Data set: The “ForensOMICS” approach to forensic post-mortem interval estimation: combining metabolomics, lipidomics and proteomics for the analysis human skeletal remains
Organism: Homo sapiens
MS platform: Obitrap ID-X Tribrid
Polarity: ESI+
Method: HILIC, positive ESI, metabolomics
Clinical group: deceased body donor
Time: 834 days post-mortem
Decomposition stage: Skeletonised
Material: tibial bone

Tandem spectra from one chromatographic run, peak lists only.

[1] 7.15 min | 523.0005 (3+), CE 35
{"moz": [173.4602,133.0852,221.1374,177.1115,920.0311,985.0029,844.5169,593.3477,366.1255,202.5700,237.6360,208.1953,206.5521,168.8844,208.5198,197.6687,174.5353,195.2798],
 "abundance": [1.00,0.40,0.22,0.16,0.11,0.10,0.10,0.10,0.10,0.09,0.09,0.08,0.08,0.08,0.08,0.08,0.08,0.07]}

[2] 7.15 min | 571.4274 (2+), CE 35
{"moz": [133.0852,177.1115,147.3615,173.4635,147.3702,565.7427,417.5007,718.8024,555.0264,288.5658,319.1471,498.7123,224.8719,616.1617,635.5088,612.1096,955.7031,147.3506,149.8454,147.3421,341.9373,392.2117,157.6330,329.8984,404.1774,325.7663,332.9738,290.3502,174.9828,159.0927,147.3801,159.6312,125.4151,109.7481,141.3979,151.6822],
 "abundance": [1.00,0.57,0.52,0.49,0.37,0.35,0.31,0.31,0.31,0.30,0.30,0.29,0.28,0.28,0.27,0.27,0.27,0.26,0.26,0.26,0.25,0.25,0.25,0.25,0.25,0.24,0.24,0.24,0.23,0.23,0.21,0.21,0.21,0.20,0.19,0.19]}

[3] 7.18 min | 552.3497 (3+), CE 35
{"moz": [535.4560,147.3544,177.1112,147.3624,147.3715,221.1372,147.3457,147.3788,283.1751,679.4042,173.4637,173.4568,1107.3140,199.3259,960.6018,550.4649,597.9399,232.1343,204.1872,821.4941,246.4100,350.7704,300.3486,230.2100,157.0332,147.3378,160.0675,147.3284,147.3208],
 "abundance": [1.00,0.65,0.61,0.59,0.51,0.46,0.41,0.41,0.39,0.38,0.38,0.35,0.34,0.33,0.33,0.33,0.32,0.32,0.31,0.30,0.30,0.29,0.29,0.28,0.28,0.25,0.24,0.23,0.23]}

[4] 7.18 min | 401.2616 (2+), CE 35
{"moz": [173.4619,89.0590,240.2315,549.2669,133.0847,291.4797,456.1267,258.1406,504.3935,120.8798,136.2676,116.1429,97.7362,95.0609,91.9108,109.4528],
 "abundance": [1.00,0.11,0.08,0.08,0.08,0.07,0.07,0.07,0.07,0.05,0.05,0.05,0.04,0.04,0.04,0.04]}

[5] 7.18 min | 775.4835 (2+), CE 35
{"moz": [133.0852,173.4589,177.1113,767.9624,563.6473,279.7822,775.4867,299.6570,335.9627,414.1127,662.2315,223.3295,226.3226,218.9623,145.0014,170.2956,131.4701,142.3177,141.0965,130.9491],
 "abundance": [1.00,0.61,0.42,0.29,0.26,0.25,0.25,0.24,0.24,0.23,0.22,0.20,0.19,0.19,0.18,0.18,0.16,0.16,0.16,0.15]}

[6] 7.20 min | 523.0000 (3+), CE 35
{"moz": [133.0853,173.4627,221.1373,177.1112,1062.6981,476.2235,399.3072,858.1169,443.0379,482.1001,199.1251,188.1080,173.3926,174.3684,193.0675,160.1957,133.2754],
 "abundance": [1.00,0.79,0.56,0.50,0.39,0.37,0.33,0.33,0.31,0.29,0.28,0.26,0.25,0.24,0.24,0.22,0.20]}

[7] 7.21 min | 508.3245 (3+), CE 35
{"moz": [173.4645,133.0852,173.4551,177.1111,491.4273,223.1075,866.4608,616.0712,413.7129,230.2709,225.1219,294.3968,230.2835,182.4034,149.5418,161.5605,148.0242,157.3933,146.0591,159.8147,129.3535],
 "abundance": [1.00,0.48,0.41,0.28,0.25,0.18,0.18,0.14,0.14,0.14,0.13,0.13,0.13,0.12,0.11,0.11,0.10,0.10,0.10,0.10,0.10]}

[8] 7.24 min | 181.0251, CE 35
{"moz": [139.9873,122.9608,62.9287,181.0249,79.9551,163.0032,121.9768,104.9504],
 "abundance": [1.00,0.23,0.22,0.21,0.15,0.10,0.07,0.05]}

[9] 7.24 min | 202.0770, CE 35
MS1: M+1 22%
{"moz": [202.0768,173.4621,70.1876,166.7829,120.1956,102.0909,94.6351,65.0997,60.5035,102.7722,53.1386,103.2540,76.8308,78.6185,91.6372,82.9445],
 "abundance": [1.00,0.10,0.03,0.03,0.03,0.03,0.03,0.03,0.03,0.03,0.03,0.03,0.03,0.03,0.03,0.03]}

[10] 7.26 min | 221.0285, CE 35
{"moz": [133.9853,133.0013,115.9748,175.0229,90.9796,157.9965,91.9636,73.9531,60.0553,74.9609,151.0114,157.0009,108.9901,193.0320,189.9728,173.8147,212.7717,98.9479],
 "abundance": [1.00,0.84,0.68,0.65,0.32,0.18,0.13,0.13,0.10,0.10,0.09,0.09,0.08,0.06,0.06,0.05,0.05,0.05]}

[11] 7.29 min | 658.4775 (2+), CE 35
{"moz": [1256.9005,133.0851,147.3572,177.1116,459.2795,147.3671,1257.9012,173.4644,684.9403,173.4576,147.3755,685.4557,147.3478,268.6294,624.7880,147.3393,422.8516,319.6431,1256.0854,362.7903,823.3183,170.7629,118.8902,119.1212],
 "abundance": [1.00,0.67,0.65,0.62,0.49,0.48,0.46,0.46,0.43,0.43,0.42,0.42,0.41,0.40,0.40,0.39,0.38,0.38,0.38,0.36,0.36,0.32,0.26,0.24]}

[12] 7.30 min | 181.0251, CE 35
{"moz": [139.9873,163.0033,181.0251,122.9608,62.9287,79.9552,145.9769,97.9658],
 "abundance": [1.00,0.28,0.19,0.16,0.14,0.11,0.07,0.06]}
